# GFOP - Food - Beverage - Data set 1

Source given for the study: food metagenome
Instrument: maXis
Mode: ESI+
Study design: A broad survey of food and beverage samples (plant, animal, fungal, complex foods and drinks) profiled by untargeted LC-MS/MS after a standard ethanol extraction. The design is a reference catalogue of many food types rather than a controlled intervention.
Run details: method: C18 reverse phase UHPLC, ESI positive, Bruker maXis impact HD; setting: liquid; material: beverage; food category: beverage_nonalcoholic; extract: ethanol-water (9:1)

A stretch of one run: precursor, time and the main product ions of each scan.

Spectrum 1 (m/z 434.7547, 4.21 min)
strong (>30%): 133.0852 89.0598 87.0444 99.0434 122.0632 155.0685
medium (5-30%): 177.1097 111.0426 391.1909 144.0767 129.0540 307.1230 347.1640 375.1916 100.0518 166.0882 393.2045 337.0817 305.1530 247.1042 419.2211 192.1005 200.0671 349.1780 261.1241 246.0711 69.0343 243.1126

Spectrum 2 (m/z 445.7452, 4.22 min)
strong (>30%): 89.0595 133.0844 435.2148 177.1105 99.0432 393.2048 120.0800 349.1810 337.0781 437.2308 391.1905 87.0439 375.1920 427.1053
medium (5-30%): 111.0429 144.0760 155.0676 347.1655 261.1266 305.1546 303.1372 331.1712 129.0524 419.2189 131.0680 202.1072 200.0681 199.0947

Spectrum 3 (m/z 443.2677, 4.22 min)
strong (>30%): 200.0681 327.0948 133.0846 89.0597 184.0701 99.0437 177.1103 391.1899 427.1023 393.2048 419.2190 111.0431
medium (5-30%): 437.2261 87.0435 155.0688 305.1537 122.0640 435.2202 347.1635 328.0962 201.0728 345.1081 349.1775 69.0344 261.1294 346.1077 375.1937 257.1710

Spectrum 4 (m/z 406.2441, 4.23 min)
strong (>30%): 89.0595 133.0850
medium (5-30%): 73.0295 102.0655 124.0792 200.0688 58.0441 80.0551 177.1110 87.0438 120.0780 146.0925 172.0737 134.0876 202.1043 131.0667 182.0471 107.0673
weak (<5%): 327.0956 111.0714 135.0988 90.0626 111.0415 243.1108 328.1044 228.0589 138.0525 269.1722

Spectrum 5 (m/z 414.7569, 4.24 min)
strong (>30%): 133.0850 89.0593 177.1103 102.0667
medium (5-30%): 124.0806 73.0295 80.0553 87.0443 107.0709 131.0682 146.0915 58.0442 357.0739 155.0969 111.0698 144.0760
weak (<5%): 245.0598 397.1351 113.0591 134.0859 281.0798 287.1389 305.1539 195.1194 166.0867 147.0426 202.1058 90.0621

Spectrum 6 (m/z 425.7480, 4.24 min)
strong (>30%): 200.0680 327.0930 133.0844
medium (5-30%): 89.0598 243.1105 177.1098 172.0732 201.0719 328.0966 144.0763 182.0564 228.0620 345.1071 102.0678 273.0986 124.0773 128.0324 215.0773 355.0911 87.0443
weak (<5%): 180.0291 251.0760 99.0434 157.0606 285.1754 271.1025 255.0895 202.1051

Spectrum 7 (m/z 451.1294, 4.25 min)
strong (>30%): 337.0782
medium (5-30%): 338.0820 133.0853 172.0741 89.0595 120.0801 200.0676 227.0786 146.0584 164.0324 99.0436 87.0439 373.0982 355.0897 189.1006 190.0110 184.0706 111.0432 217.0948 122.0640 144.0776 155.0681
weak (<5%): 365.0740 125.0582 129.0177 129.0539 448.2214 182.0547

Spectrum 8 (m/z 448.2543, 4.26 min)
strong (>30%): 337.0783
medium (5-30%): 172.0739 133.0842 146.0583 89.0592 200.0675 164.0325 227.0779 190.0113 338.0801 99.0436 87.0439 120.0798 111.0431 144.0769 355.0890 373.0983 122.0642 177.1101 189.0997 182.0559 217.0951 184.0714 365.0736
weak (<5%): 155.0692 129.0177 166.0878 173.0789

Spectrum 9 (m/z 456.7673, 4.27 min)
strong (>30%): 133.0846 89.0600 99.0428 87.0431
medium (5-30%): 435.2139 122.0643 177.1088 155.0673 111.0426 393.2054 437.2332 347.1637 419.2236 391.1839 375.1960 144.0767 100.0511 305.1526 129.0536 131.0694 349.1772 261.1303 137.0586 83.0492 331.1666 113.0568 134.0875 80.0552

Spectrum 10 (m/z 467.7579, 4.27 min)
strong (>30%): 337.0785 89.0599 133.0838
medium (5-30%): 99.0438 435.2113 437.2322 177.1104 349.1772 393.2043 102.0908 373.0969 144.0757 155.0678 338.0831 375.1964 87.0446 355.0910 111.0432 391.1897 200.0700 303.1336 261.1282 131.0689 172.0751 305.1547 120.0788 129.0543 347.1623

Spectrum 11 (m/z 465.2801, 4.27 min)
strong (>30%): 337.0778 180.1007 133.0845 107.0852 120.0799 200.0676 89.0597 235.1055 463.1854 151.1095 175.0855 373.0982 295.1251 435.2152 391.1909 437.2299
medium (5-30%): 419.2156 177.1099 227.0784 393.2062 87.0445 99.0436 155.0700 102.0880 260.0884 338.0832 123.1157 111.0420

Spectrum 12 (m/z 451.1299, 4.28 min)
strong (>30%): 337.0780 184.0708
medium (5-30%): 200.0678 133.0840 338.0817 89.0600 172.0737 146.0584 448.2238 448.7225 177.1123 227.0796 144.0744 373.0974 164.0316 190.0095 87.0437 189.1001 120.0813 449.2323 99.0426 155.0700 269.1717 355.0848 182.0535 122.0621
weak (<5%): 138.0181 173.0772

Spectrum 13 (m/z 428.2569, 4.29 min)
strong (>30%): 133.0846 89.0598 102.0667
medium (5-30%): 73.0292 177.1113 124.0813 165.0890 202.1071 87.0434 80.0563 147.0418 58.0442 184.1302 134.0890 146.0907 221.1348 145.0490 285.1793 384.7343 131.0687 200.0638 426.2071
weak (<5%): 111.0433 90.0653 284.1881 267.1526 247.1022 143.0947

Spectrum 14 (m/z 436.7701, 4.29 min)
strong (>30%): 133.0847 89.0591 177.1105
medium (5-30%): 184.0718 124.0798 102.0659 73.0286 200.0695 80.0538 201.0711 327.0919 87.0423 134.0891 146.0934 144.0752 155.0983 261.1388 131.0677 262.1237 221.1363 435.2183 239.1485 111.0726 120.0787 193.0974 308.1264 375.1925 248.1096

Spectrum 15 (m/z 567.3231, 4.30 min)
strong (>30%): 133.0848 89.0596 177.1107
medium (5-30%): 155.0695 87.0445 111.0425 239.1481 137.0568 287.1457 243.1209 199.0931 195.1190 113.0588 175.0928 95.0484 564.2804 131.0699 134.0867 437.2338 99.0444 327.1981 371.2222 565.2786 564.7828 178.1121 331.1673 283.1735
weak (<5%): 221.1335

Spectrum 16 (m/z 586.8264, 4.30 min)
strong (>30%): 133.0845 89.0595
medium (5-30%): 177.1100 393.2043 437.2316 155.0686 481.2561 349.1796 111.0436 137.0585 243.1193 87.0439 199.0939 305.1548 287.1429 331.1715 239.1462 261.1276 375.1970 195.1199 131.0704 95.0488 525.2841 175.0943 113.0588 283.1714 99.0441 134.0897

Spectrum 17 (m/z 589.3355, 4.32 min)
strong (>30%): 133.0844 89.0596 177.1102
medium (5-30%): 111.0432 155.0680 87.0440 586.2969 137.0579 199.0941 287.1448 243.1173 113.0594 586.8002 131.0678 239.1457 95.0486 331.1721 393.2048 175.0943 134.0871 437.2299 195.1210 481.2575 349.1808 283.1724 99.0435 375.1972 305.1541

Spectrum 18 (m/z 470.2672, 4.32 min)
strong (>30%): 133.0847 89.0596 177.1097 184.0718
medium (5-30%): 144.0753 99.0441 166.0883 155.0666 221.1369 111.0434 124.0794 122.0639 134.0866 467.2244 102.0659 447.2307 87.0440 468.2337 305.1549 437.2307 155.0970 100.0502 129.0510 175.0963 80.0557 349.1827

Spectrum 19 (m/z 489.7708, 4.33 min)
strong (>30%): 133.0846 89.0594 155.0678 177.1097 99.0430
medium (5-30%): 393.2089 111.0428 331.0774 437.2315 347.1640 129.0545 431.1378 144.0743 391.1906 463.2426 122.0620 375.1937 100.0526 305.1563 481.2587 479.2437 184.0718 419.2205 349.1777 435.2101 175.0943 131.0683 332.0872

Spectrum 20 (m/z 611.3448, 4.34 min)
strong (>30%): 133.0841 89.0596 608.3088 177.1100
medium (5-30%): 393.2048 437.2298 608.8112 155.0684 481.2553 111.0426 87.0435 349.1787 243.1188 609.3094 199.0940 305.1529 287.1443 137.0582 261.1267 525.2819 195.1202 113.0582 131.0677 375.1952 95.0482 239.1457 331.1715 175.0942

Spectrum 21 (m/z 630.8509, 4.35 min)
strong (>30%): 133.0841 89.0592
medium (5-30%): 177.1093 393.2045 437.2301 349.1790 481.2562 305.1530 261.1281 155.0688 243.1186 199.0938 287.1439 217.1021 331.1707 87.0440 111.0425 525.2814 137.0579 239.1459 195.1197 375.1959 131.0682 221.1356 283.1708 175.0941 173.0754 438.2315

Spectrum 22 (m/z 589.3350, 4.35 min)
strong (>30%): 133.0841 89.0593 177.1094
medium (5-30%): 111.0432 155.0686 87.0439 586.2920 137.0578 175.0939 134.0889 331.1700 327.1963 586.7986 131.0675 195.1200 287.1436 239.1432 243.1187 199.0907 113.0582 283.1726 437.2282 95.0490 91.0463 221.1340 375.1983 73.0293 151.0954

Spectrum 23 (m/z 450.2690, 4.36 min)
strong (>30%): 184.0705
medium (5-30%): 104.1061 124.9979 89.0591 185.0744 133.0846 86.0954
weak (<5%): 269.1668 120.0766 258.1043 149.1253 87.0434 195.1353

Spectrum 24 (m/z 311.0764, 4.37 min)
strong (>30%): 156.0746 156.0093 108.0432
medium (5-30%): 92.0490 311.0766 154.0590 245.0996 155.0664 173.0561 218.0195 157.0770
weak (<5%): 230.0762 141.0510 127.0486 110.0585 157.0118 125.0570 109.0461

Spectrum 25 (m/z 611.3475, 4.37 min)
strong (>30%): 133.0839 89.0592 177.1097 311.0768
medium (5-30%): 155.0681 87.0443 111.0423 239.1458 287.1443 113.0581 243.1200 137.0578 199.0930 331.1686 134.0871 195.1207 608.3090 371.2235 327.1944 283.1681 131.0682 175.0938 608.8069 375.1941 481.2573
weak (<5%): 157.0843 151.0935 437.2292

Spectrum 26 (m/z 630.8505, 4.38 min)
strong (>30%): 133.0840 89.0593 177.1091
medium (5-30%): 437.2296 393.2048 155.0678 481.2548 349.1777 311.0754 287.1444 87.0444 305.1526 111.0430 243.1194 199.0942 331.1703 261.1266 525.2806 137.0574 239.1446 217.1017 283.1703 195.1203 113.0588 375.1973 131.0682 175.0935 134.0882

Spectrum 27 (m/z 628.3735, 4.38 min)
strong (>30%): 133.0839 89.0592 177.1094 437.2305
medium (5-30%): 481.2546 311.0771 393.2021 349.1783 525.2794 305.1530 261.1284 155.0672 87.0438 111.0430 239.1460 243.1197 199.0945 287.1443 331.1707 283.1699 137.0568 195.1194 569.3021 438.2343 217.1004 327.1975 131.0688 113.0590

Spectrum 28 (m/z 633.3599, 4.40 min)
strong (>30%): 133.0844 89.0590 177.1095
medium (5-30%): 155.0680 137.0581 87.0434 111.0424 287.1440 243.1199 134.0872 630.3227 331.1705 131.0688 195.1209 199.0941 113.0585 239.1443 221.1342 375.1960 175.0934 283.1704 157.0840
weak (<5%): 99.0437 95.0477 327.1966 481.2578 630.8253 419.2218

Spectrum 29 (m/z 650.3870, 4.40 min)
strong (>30%): 133.0842 89.0595 177.1095 437.2301 481.2555 393.2049
medium (5-30%): 349.1783 525.2825 305.1537 261.1270 87.0440 217.1020 243.1198 155.0683 239.1452 287.1452 331.1714 111.0428 199.0935 569.3068 375.1950 327.1950 283.1703 175.0945 419.2227 195.1204 131.0691 371.2234

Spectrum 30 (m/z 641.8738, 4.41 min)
strong (>30%): 133.0840 89.0596 177.1096
medium (5-30%): 481.2557 437.2308 333.0586 393.2034 525.2825 349.1772 239.1453 155.0672 287.1429 305.1523 243.1195 87.0435 283.1725 261.1267 195.1192 137.0571 199.0937 327.1976 111.0421 569.3079 331.1706 375.1967 221.1358 113.0588 175.0937
